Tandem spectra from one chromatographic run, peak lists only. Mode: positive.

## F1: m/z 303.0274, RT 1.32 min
very strong: m/z 218.9834
strong: m/z 233.0105 190.9884
medium: m/z 200.9733 172.9783
weak: m/z 190.0051 149.1516 146.9962 168.1467

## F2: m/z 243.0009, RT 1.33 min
very strong: m/z 192.9860 220.9812 191.9893
strong: m/z 164.9911 219.9843
medium: m/z 155.0065 136.9959 163.9941 190.9878 191.0052
weak: m/z 162.9932 154.0092 218.9814 118.8667 90.9568 159.0134 202.9715 187.0223

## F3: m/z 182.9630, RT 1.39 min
very strong: m/z 162.9933 153.0090
strong: m/z 134.9984
medium: m/z 181.0038 105.0030
weak: m/z 116.9883 135.9554 117.9448 176.1530 152.8785

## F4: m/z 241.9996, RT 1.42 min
very strong: m/z 190.9884 218.9833
strong: m/z 162.9934
medium: m/z 153.0090 134.9985

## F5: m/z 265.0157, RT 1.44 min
very strong: m/z 218.9834 190.9884
strong: m/z 162.9934 200.9727
medium: m/z 172.9779 134.9984 153.0090
weak: m/z 144.9829

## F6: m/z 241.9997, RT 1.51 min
very strong: m/z 190.9882 218.9832
strong: m/z 162.9933
medium: m/z 153.0089 134.9984
weak: m/z 200.9729

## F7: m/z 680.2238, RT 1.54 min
very strong: m/z 162.0757
medium: m/z 122.9242 144.0660 206.8862 190.9119 262.0086 324.1301 124.9223 318.0070 467.5346 120.9419 108.8511 354.1626
weak: m/z 138.1488 108.0954

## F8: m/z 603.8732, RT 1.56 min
very strong: m/z 231.9882 216.0142
strong: m/z 253.9698
medium: m/z 321.9567 269.9435 337.9360 267.9639
weak: m/z 210.9942

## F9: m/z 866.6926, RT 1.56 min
very strong: m/z 122.9240 274.8731 206.8857 190.9116
strong: m/z 258.8987 290.8467
medium: m/z 276.8727 208.8837 328.2599 124.9230 202.2405 81.8904

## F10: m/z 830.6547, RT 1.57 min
very strong: m/z 206.8857 122.9240 274.8733
strong: m/z 190.9117 290.8473
medium: m/z 258.8994
weak: m/z 822.8188 372.8490 140.0356 223.0237 315.0282

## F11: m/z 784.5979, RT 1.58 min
very strong: m/z 212.8419 296.8035
strong: m/z 280.8295 364.7910
medium: m/z 122.9241 380.7653
weak: m/z 454.7097 370.7491

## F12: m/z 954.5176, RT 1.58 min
very strong: m/z 296.8033 212.8420 298.8015 364.7908
strong: m/z 280.8297 366.7882 214.8398 380.7659 122.9241 282.8278 382.7624
medium: m/z 540.6681 469.9202 164.1059 287.2817

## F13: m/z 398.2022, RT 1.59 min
very strong: m/z 398.2018
strong: m/z 173.5146 173.4965
weak: m/z 104.1063 263.5242 294.6507

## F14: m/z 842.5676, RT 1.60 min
very strong: m/z 370.7473 354.7731
strong: m/z 438.7348 386.7215
medium: m/z 212.8420 422.7619 338.7985 454.7097 214.8391
weak: m/z 122.9238 370.8008 350.2492 720.4945 192.1941 206.8858 280.8316 174.9423 349.2342

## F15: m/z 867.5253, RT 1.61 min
very strong: m/z 296.8035 212.8422
strong: m/z 280.8296 364.7909 380.7652
medium: m/z 122.9243 206.8851
weak: m/z 296.8423 538.6720 364.7407 366.7874 454.7098 124.9224

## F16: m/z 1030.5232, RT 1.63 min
very strong: m/z 206.8857 290.8473
strong: m/z 122.9240 274.8734
medium: m/z 458.7713 358.8356 208.9717
weak: m/z 190.9113 290.8837 490.5930 704.4648 584.7219 208.8842 442.7975 660.8699 597.7728 349.2544 112.9395

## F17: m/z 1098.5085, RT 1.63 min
very strong: m/z 206.8855 290.8470 274.8730
strong: m/z 122.9240
medium: m/z 358.8365 190.9116 208.9730 124.9218 1004.7656 749.3826 129.9104

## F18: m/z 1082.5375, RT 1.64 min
very strong: m/z 206.8855 290.8473 274.8728 122.9240
strong: m/z 208.9727 190.9110
medium: m/z 292.8453 292.9326 208.8833 442.7903 210.9716 569.1154 426.8119 147.1092 111.1122

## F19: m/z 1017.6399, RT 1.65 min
very strong: m/z 208.9724
medium: m/z 192.9985 210.9709 400.9636 292.9347 378.9822 363.0086 416.9381 314.9167 122.9243 222.9890
weak: m/z 246.9296 206.8860 384.9925 243.7404 276.9596 382.9027 438.9239

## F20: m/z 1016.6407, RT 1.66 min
very strong: m/z 208.9724
medium: m/z 210.9706 192.9986 378.9831 363.0099 222.9881 416.9372 246.9296 400.9655
weak: m/z 209.9746 418.9357 308.6890

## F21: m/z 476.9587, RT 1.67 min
very strong: m/z 222.9878 208.9721
strong: m/z 173.5149
medium: m/z 173.4963
weak: m/z 154.3948 328.2045

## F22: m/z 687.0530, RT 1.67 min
very strong: m/z 208.9724 192.9984
strong: m/z 210.9707 344.9992
medium: m/z 346.9973 347.0361 177.0244
weak: m/z 363.0086 191.9454

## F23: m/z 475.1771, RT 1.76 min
very strong: m/z 133.0603
strong: m/z 87.0547
medium: m/z 116.0339
weak: m/z 166.9597

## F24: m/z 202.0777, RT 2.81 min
very strong: m/z 86.0959
strong: m/z 173.5119
medium: m/z 173.4940
weak: m/z 202.0786 165.3989 147.3092 179.6892 85.3080

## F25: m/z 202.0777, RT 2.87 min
very strong: m/z 86.0959
medium: m/z 173.5153 133.8111 99.1099 119.8443 171.4942 129.2183 102.7958

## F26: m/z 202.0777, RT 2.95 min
very strong: m/z 157.0759 130.0648
medium: m/z 185.0705
weak: m/z 202.0770 174.0753 143.8230

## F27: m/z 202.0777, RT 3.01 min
very strong: m/z 157.0754 130.0645
medium: m/z 88.0390 185.0706

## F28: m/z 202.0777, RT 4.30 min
very strong: m/z 86.0959
strong: m/z 173.5102 132.1014
medium: m/z 109.9123 112.4820 107.6505

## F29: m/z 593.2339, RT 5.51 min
very strong: m/z 188.0702
strong: m/z 269.0807
medium: m/z 227.0907 155.0697 146.0598 205.0970 534.4587
weak: m/z 298.8525 316.0021 469.7040 386.1570

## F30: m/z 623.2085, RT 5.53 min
very strong: m/z 188.0705
medium: m/z 146.0593 205.0965
weak: m/z 364.0208

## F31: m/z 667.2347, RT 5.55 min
very strong: m/z 188.0704
medium: m/z 146.0600 205.0971
weak: m/z 261.2874 100.9918

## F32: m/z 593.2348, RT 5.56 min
very strong: m/z 188.0705
strong: m/z 269.0813 227.0914
medium: m/z 146.0593 155.0697 205.0979
weak: m/z 159.0915 170.0624 209.0792

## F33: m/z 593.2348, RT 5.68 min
very strong: m/z 188.0703
medium: m/z 227.0911 269.0810 146.0594 205.0969 155.0698
weak: m/z 209.0800 181.0493 159.0919

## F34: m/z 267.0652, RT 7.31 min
very strong: m/z 267.0646
strong: m/z 173.5143 239.0698
medium: m/z 173.4959 219.9549
weak: m/z 91.4225

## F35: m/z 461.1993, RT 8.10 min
very strong: m/z 461.1989
medium: m/z 299.0917 248.0389 106.1274 193.0590

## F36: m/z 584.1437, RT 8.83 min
very strong: m/z 254.0477
strong: m/z 153.0175
medium: m/z 209.0261 208.0420 177.0543
weak: m/z 270.0791 227.0367 156.9942 134.9474

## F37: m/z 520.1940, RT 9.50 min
very strong: m/z 309.1116 291.1011 340.1305 279.1010 325.1066 310.1198
strong: m/z 307.0960 293.1173 162.0667 137.0591 311.1274 292.1087 324.1352 263.1064 261.0908 161.0591 259.0750 290.0931

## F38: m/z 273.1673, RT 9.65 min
very strong: m/z 273.1667
strong: m/z 153.0175
medium: m/z 147.0444 116.0475 121.0274

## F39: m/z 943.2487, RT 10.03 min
very strong: m/z 153.0180
strong: m/z 601.1375 341.1035 219.0291 191.0340
medium: m/z 261.0401 179.0338 493.1175 195.0282 517.1152 297.0619 367.0828 177.0179 279.0493
weak: m/z 449.1233 249.0386 613.1343 921.4697

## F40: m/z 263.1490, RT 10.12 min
very strong: m/z 113.0590
strong: m/z 173.5160
medium: m/z 173.4980 167.3093

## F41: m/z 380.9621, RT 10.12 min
very strong: m/z 380.9606
strong: m/z 254.0566 226.0618
weak: m/z 177.0542 362.9513 269.0474 143.8337 223.1403 366.7066 254.0801

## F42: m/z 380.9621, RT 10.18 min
very strong: m/z 380.9610
strong: m/z 254.0564 226.0616
weak: m/z 209.2001

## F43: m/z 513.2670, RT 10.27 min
very strong: m/z 351.2135
strong: m/z 495.2002
medium: m/z 481.1833 309.0739 265.9927 94.9902 214.0838

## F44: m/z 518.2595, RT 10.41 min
very strong: m/z 261.1480 303.1586
strong: m/z 275.1635 265.1069 289.1426 229.1215
medium: m/z 233.0799 205.0855 201.1276 233.1526 237.1118 270.0839 251.0895 247.1332 243.1368 113.8839 269.0825 91.0435

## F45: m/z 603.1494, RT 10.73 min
very strong: m/z 405.0965 541.1484 295.0958
strong: m/z 121.0277 285.0749
medium: m/z 391.0821 415.1162 541.0626 317.0838 267.0647 303.0866 153.0178 363.0856 246.9675 149.1800 258.1120 181.9520

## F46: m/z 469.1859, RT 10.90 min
very strong: m/z 469.1852
strong: m/z 308.0681 409.1662 297.0741
medium: m/z 313.1048 309.0740 312.0984 269.0790 302.8607 323.9603 230.9935 266.0383 122.0620 137.8673 158.1892 198.7674

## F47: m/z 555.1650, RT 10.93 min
very strong: m/z 295.0959 269.0803
strong: m/z 398.1147 255.0645 383.0908 299.0544
medium: m/z 415.1188 281.0800 121.0281 283.0602 537.1481 505.0919 295.0591
weak: m/z 216.0197

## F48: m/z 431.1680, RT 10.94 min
very strong: m/z 269.0809
strong: m/z 269.1148
medium: m/z 173.5117
weak: m/z 160.8467 109.4585 225.4533 132.5949 107.4921

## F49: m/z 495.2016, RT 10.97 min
very strong: m/z 495.2017
strong: m/z 435.1780
medium: m/z 309.0743 308.0677
weak: m/z 377.1952 477.1869 235.0599 302.0985 94.0223 129.8359 111.0412

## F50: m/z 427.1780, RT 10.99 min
very strong: m/z 391.1535 409.1640
strong: m/z 267.0648
medium: m/z 267.1737

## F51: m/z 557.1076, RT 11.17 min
very strong: m/z 121.0278 309.0757
medium: m/z 349.1057 467.1199
weak: m/z 436.0917 496.0700 327.8862

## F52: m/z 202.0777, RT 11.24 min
very strong: m/z 143.0251
weak: m/z 119.0854 183.0343 103.0189 96.8914

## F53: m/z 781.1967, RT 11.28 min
very strong: m/z 153.0181
strong: m/z 601.1384 341.1038
medium: m/z 517.1157 191.0342 179.0341 449.1239 219.0300
weak: m/z 559.1252 273.0766 493.1242 177.0187 146.0711 177.0527 515.2582 126.9264

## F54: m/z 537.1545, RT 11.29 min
very strong: m/z 398.1149 269.0806
strong: m/z 383.0908
medium: m/z 417.0993 196.2189 87.0836

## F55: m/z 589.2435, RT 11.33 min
very strong: m/z 589.2433
medium: m/z 571.2369 553.2205 559.7449 254.0727 336.0764 151.1640 159.9485 93.0454

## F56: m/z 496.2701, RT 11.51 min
very strong: m/z 464.2431 447.2161
medium: m/z 267.0651
weak: m/z 275.7350 114.0168

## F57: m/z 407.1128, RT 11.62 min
very strong: m/z 407.1125
medium: m/z 255.0649 214.8401

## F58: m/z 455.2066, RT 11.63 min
very strong: m/z 423.1802
strong: m/z 391.1525 267.0647 271.1323
medium: m/z 291.0022 201.1622 164.0251

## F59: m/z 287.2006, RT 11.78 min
very strong: m/z 190.1588
medium: m/z 218.1899 216.1749
weak: m/z 217.1810 138.1706 177.1515

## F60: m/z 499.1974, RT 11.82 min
very strong: m/z 337.1445
strong: m/z 499.1972
medium: m/z 291.1389 307.0453 96.9651

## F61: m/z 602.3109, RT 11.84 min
very strong: m/z 344.1396 455.2568 242.1203
strong: m/z 352.2299 277.2158
medium: m/z 231.0431 335.2042 334.2186 345.1468 224.1099 527.2817 216.0555 409.2526 326.2153 295.2266 299.1423 325.2203 233.0585

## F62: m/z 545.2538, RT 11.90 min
very strong: m/z 545.2533
strong: m/z 277.2157 305.0807
medium: m/z 295.2276 373.1441 527.2479 249.2179 372.1336 292.0752 530.5701 128.8423 541.0488 224.1872 175.8377 140.1315 537.2584 531.1730 265.2075

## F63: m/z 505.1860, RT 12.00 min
very strong: m/z 505.1855
medium: m/z 173.5131 148.5186 114.4960 85.1746 267.5470 126.7512 137.5081

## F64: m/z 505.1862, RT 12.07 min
very strong: m/z 505.1859
medium: m/z 487.1785 321.0747 209.9831

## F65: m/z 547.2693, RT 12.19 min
very strong: m/z 173.5105
strong: m/z 363.2887
medium: m/z 390.8919 504.2661 289.4938 125.5044 135.3157

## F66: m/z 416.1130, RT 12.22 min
very strong: m/z 121.0278
medium: m/z 296.0915 281.0682 268.0961 372.1004
weak: m/z 122.0891 200.9788

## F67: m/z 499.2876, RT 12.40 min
very strong: m/z 195.0025
strong: m/z 306.2786
medium: m/z 337.2344 259.3134

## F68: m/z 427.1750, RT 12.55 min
very strong: m/z 121.0279
strong: m/z 173.5101 324.3255
medium: m/z 92.4137 395.3786 86.5946
weak: m/z 88.2031 164.2984

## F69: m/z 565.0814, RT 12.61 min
very strong: m/z 383.0469
strong: m/z 340.0053
medium: m/z 383.1032
weak: m/z 170.9692

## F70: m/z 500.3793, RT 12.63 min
very strong: m/z 195.0023
medium: m/z 306.2789 117.0902 151.1059

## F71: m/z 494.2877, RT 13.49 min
very strong: m/z 322.2740
strong: m/z 304.2629 250.1773
medium: m/z 251.1805 479.0901 386.0944 83.9111

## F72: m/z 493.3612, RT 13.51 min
very strong: m/z 250.1775
strong: m/z 266.1726
medium: m/z 173.5055 148.5164 131.1826 98.6314 111.5416 136.3595 121.0078

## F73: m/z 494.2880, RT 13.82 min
very strong: m/z 322.2737
strong: m/z 304.2631
medium: m/z 322.3171
weak: m/z 196.1327 314.0396

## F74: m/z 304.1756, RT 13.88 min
very strong: m/z 113.0592
strong: m/z 173.5183
medium: m/z 173.4988
weak: m/z 148.7785 186.3031 154.9895

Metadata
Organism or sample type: Sorghum bicolor
Instrument: Orbitrap Fusion
Material: root
Method: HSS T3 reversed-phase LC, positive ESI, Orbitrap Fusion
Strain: accession PI56
Data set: Sorghum Root Metabolomics
Tags: Sorghum, root, plant
MassIVE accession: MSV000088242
